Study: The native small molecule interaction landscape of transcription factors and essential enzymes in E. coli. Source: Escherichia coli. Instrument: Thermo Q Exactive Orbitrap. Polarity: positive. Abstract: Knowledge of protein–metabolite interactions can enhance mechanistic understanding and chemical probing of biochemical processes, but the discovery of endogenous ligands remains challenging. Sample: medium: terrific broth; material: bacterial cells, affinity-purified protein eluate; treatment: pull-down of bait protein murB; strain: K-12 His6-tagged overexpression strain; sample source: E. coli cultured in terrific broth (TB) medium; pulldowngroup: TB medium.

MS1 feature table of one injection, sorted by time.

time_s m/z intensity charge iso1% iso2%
185 192.052 7.9e4 - - -
188 204.251 6.6e4 - - -
188 204.245 3.6e4 - - -
188 134.117 3.4e4 - - -
189 240.221 5.0e4 - - -
189 118.259 4.2e4 - - -
189 877.818 4.0e4 - - -
189 219.085 3.1e4 - - -
191 531.148 5.2e4 - - -
192 293.243 8.4e4 - - -
193 224.257 4.4e4 - - -
193 220.894 3.3e4 - - -
194 553.129 6.8e4 - - -
196 314.902 3.5e4 - - -
196 399.160 3.3e4 - - -
197 265.366 8.3e4 - - -
198 194.048 2.7e4 - - -
200 137.115 5.8e4 - - -
200 344.019 5.7e4 - - -
200 266.896 5.3e4 - - -
202 120.123 5.4e4 - - -
203 290.883 4.5e4 - - -
203 118.020 3.6e4 - - -
206 340.881 4.2e4 - - -
211 372.285 7.2e4 - - -
211 222.086 3.9e4 - - -
212 121.130 3.2e4 - - -
214 370.042 6.9e4 - - -
214 184.888 6.3e4 - - -
214 139.987 5.2e4 - - -
214 159.149 4.3e4 - - -
214 146.153 4.1e4 - - -
215 144.138 6.3e4 - - -
215 399.160 6.2e4 - - -
215 158.986 6.1e4 - - -
215 132.138 5.9e4 - - -
215 204.251 5.6e4 - - -
215 531.148 5.2e4 - - -
215 241.230 4.5e4 - - -
216 202.216 4.5e4 - - -
219 235.336 6.7e4 - - -
219 367.148 3.8e4 - - -
221 252.120 9.3e4 - - -
221 329.243 5.1e4 - - -
221 877.817 4.6e4 - - -
223 279.263 5.5e4 - - -
223 344.019 5.5e4 - - -
223 142.948 5.0e4 - - -
223 309.168 4.8e4 - - -
223 152.070 4.4e4 - - -
225 509.140 5.2e4 - - -
226 531.148 7.1e4 - - -
228 234.076 4.2e4 - - -
230 375.266 5.1e4 - - -
230 118.258 3.9e4 - - -
234 319.167 4.2e4 - - -
235 137.115 5.7e4 - - -
235 563.960 4.4e4 - - -
235 118.225 2.8e4 - - -
237 232.087 3.9e4 - - -
238 575.111 5.8e4 - - -
238 329.246 5.8e4 - - -
238 240.221 4.3e4 - - -
238 196.070 3.4e4 - - -
239 468.331 4.0e4 - - -
240 204.247 4.8e4 - - -
242 200.219 6.8e4 - - -
242 181.100 4.0e4 - - -
242 118.020 3.7e4 - - -
243 235.145 6.6e4 - - -
243 367.148 3.8e4 - - -
244 152.070 4.3e4 - - -
244 282.044 4.3e4 - - -
247 553.129 7.9e4 - - -
248 186.221 6.5e4 - - -
248 563.960 4.2e4 - - -
249 292.180 7.8e4 - - -
249 224.257 4.3e4 - - -
251 370.042 6.8e4 - - -
251 287.064 3.9e4 - - -
251 159.149 3.9e4 - - -
252 279.263 3.8e4 - - -
253 362.194 5.9e4 - - -
256 364.187 5.5e4 - - -
258 326.053 9.0e4 - - -
258 144.138 3.6e4 - - -
260 324.169 6.1e4 - - -
262 536.234 3.9e4 - - -
264 169.133 5.8e4 - - -
264 709.185 5.7e4 - - -
265 158.985 4.6e4 - - -
266 152.070 6.4e4 - - -
266 286.247 5.9e4 - - -
267 132.138 4.5e4 - - -
269 180.101 4.4e4 - - -
271 208.938 9.4e4 - - -
271 317.210 4.8e4 - - -
271 240.221 4.5e4 - - -
272 877.818 5.1e4 - - -
274 516.275 3.6e4 - - -
275 520.290 4.7e4 - - -
278 329.246 4.9e4 - - -
278 121.130 2.9e4 - - -
279 181.131 5.6e4 - - -
279 202.216 4.2e4 - - -
280 137.115 6.0e4 - - -
280 192.052 3.1e4 - - -
281 158.986 6.0e4 - - -
283 224.257 4.3e4 - - -
284 319.167 5.9e4 - - -
287 115.964 4.8e4 - - -
289 204.251 7.8e4 - - -
289 575.111 4.8e4 - - -
289 181.100 4.3e4 - - -
289 355.196 3.8e4 - - -
290 509.140 6.5e4 - - -
290 321.168 6.4e4 - - -
290 302.228 4.9e4 - - -
290 240.221 4.8e4 - - -
292 342.197 5.1e4 - - -
292 186.911 4.4e4 - - -
293 282.044 3.6e4 - - -
294 399.160 5.8e4 - - -
297 432.018 6.6e4 - - -
297 709.185 5.4e4 - - -
297 309.167 4.4e4 - - -
299 202.216 3.8e4 - - -
301 364.187 5.0e4 - - -
304 298.215 9.9e4 - - -
304 404.179 6.2e4 - - -
306 192.174 6.6e4 - - -
306 329.246 6.2e4 - - -
306 180.101 4.6e4 - - -
306 493.407 3.7e4 - - -
306 224.257 3.2e4 - - -
307 342.197 7.7e4 - - -
308 181.131 4.4e4 - - -
310 459.111 6.3e4 - - -
310 118.093 4.2e4 - - -
312 186.221 5.4e4 - - -
313 381.190 6.3e4 - - -
315 324.169 5.5e4 - - -
316 355.196 8.6e4 - - -
316 204.247 4.7e4 - - -
316 118.020 4.7e4 - - -
317 117.986 6.5e4 - - -
317 146.154 3.2e4 - - -
321 180.101 5.2e4 - - -
321 152.070 5.2e4 - - -
321 292.180 5.1e4 - - -
322 118.093 5.8e4 - - -
322 118.225 5.0e4 - - -
324 323.180 4.5e4 - - -
324 369.314 4.1e4 - - -
325 317.219 8.7e4 - - -
325 877.818 5.1e4 - - -
326 514.252 5.4e4 - - -
329 363.147 9.5e4 - - -
329 118.151 5.0e4 - - -
330 525.083 6.6e4 - - -
331 369.150 8.7e4 - - -
331 341.996 6.8e4 - - -
332 204.250 4.9e4 - - -
332 164.929 4.7e4 - - -
334 298.215 8.7e4 - - -
334 118.259 6.0e4 - - -
335 709.184 5.3e4 - - -
336 265.137 7.8e4 - - -
336 203.242 6.9e4 - - -
336 302.228 4.6e4 - - -
341 536.234 8.9e4 - - -
341 204.246 4.4e4 - - -
343 399.160 6.9e4 - - -
344 234.917 9.0e4 - - -
344 392.025 6.9e4 - - -
344 181.131 6.6e4 - - -
344 459.111 6.5e4 - - -
346 146.154 9.9e4 - - -
348 164.930 6.2e4 - - -
348 208.938 5.8e4 - - -
350 137.115 5.1e4 - - -
351 156.990 6.8e4 - - -
354 492.404 9.3e4 - - -
354 314.279 7.4e4 - - -
354 363.148 6.7e4 - - -
354 218.189 6.4e4 - - -
354 326.053 6.1e4 - - -
354 120.132 4.0e4 - - -
358 168.945 6.0e4 - - -
359 459.111 6.7e4 - - -
359 121.130 4.8e4 - - -
363 287.232 8.6e4 - - -
371 877.817 6.1e4 - - -
371 204.250 5.9e4 - - -
373 516.316 7.2e4 - - -
373 324.170 7.0e4 - - -
373 355.196 6.3e4 - - -
374 121.130 6.0e4 - - -
376 126.127 5.9e4 - - -
377 120.138 6.9e4 - - -
382 357.144 5.4e4 - - -
382 363.183 4.6e4 - - -
383 128.953 8.8e4 - - -
387 241.230 6.9e4 - - -
388 397.111 7.5e4 - - -
388 204.251 6.5e4 - - -
388 121.130 5.9e4 - - -
388 337.178 5.3e4 - - -
389 255.219 5.0e4 - - -
391 445.125 8.1e4 - - -
392 402.296 6.0e4 - - -
393 218.189 9.3e4 - - -
396 117.986 6.8e4 - - -
398 329.246 9.0e4 - - -
398 484.326 6.8e4 - - -
399 180.101 8.2e4 - - -
401 397.137 7.3e4 - - -
402 368.151 8.1e4 - - -
403 516.316 8.7e4 - - -
403 483.382 8.2e4 - - -
408 164.143 7.2e4 - - -
409 132.138 7.8e4 - - -
411 243.287 6.2e4 - - -
413 265.130 9.1e4 - - -
415 123.091 8.6e4 - - -
415 218.189 5.7e4 - - -
418 381.127 7.4e4 - - -
418 152.070 6.8e4 - - -
418 369.202 5.7e4 - - -
419 638.401 8.7e4 - - -
422 359.134 6.9e4 - - -
423 401.108 8.6e4 - - -
430 164.143 9.5e4 - - -
437 390.286 6.2e4 - - -
441 362.133 8.4e4 - - -
442 121.130 8.3e4 - - -
454 1377.018 9.4e4 - - -
483 315.230 9.7e4 - - -
483 164.143 8.8e4 - - -
496 513.428 7.6e4 - - -
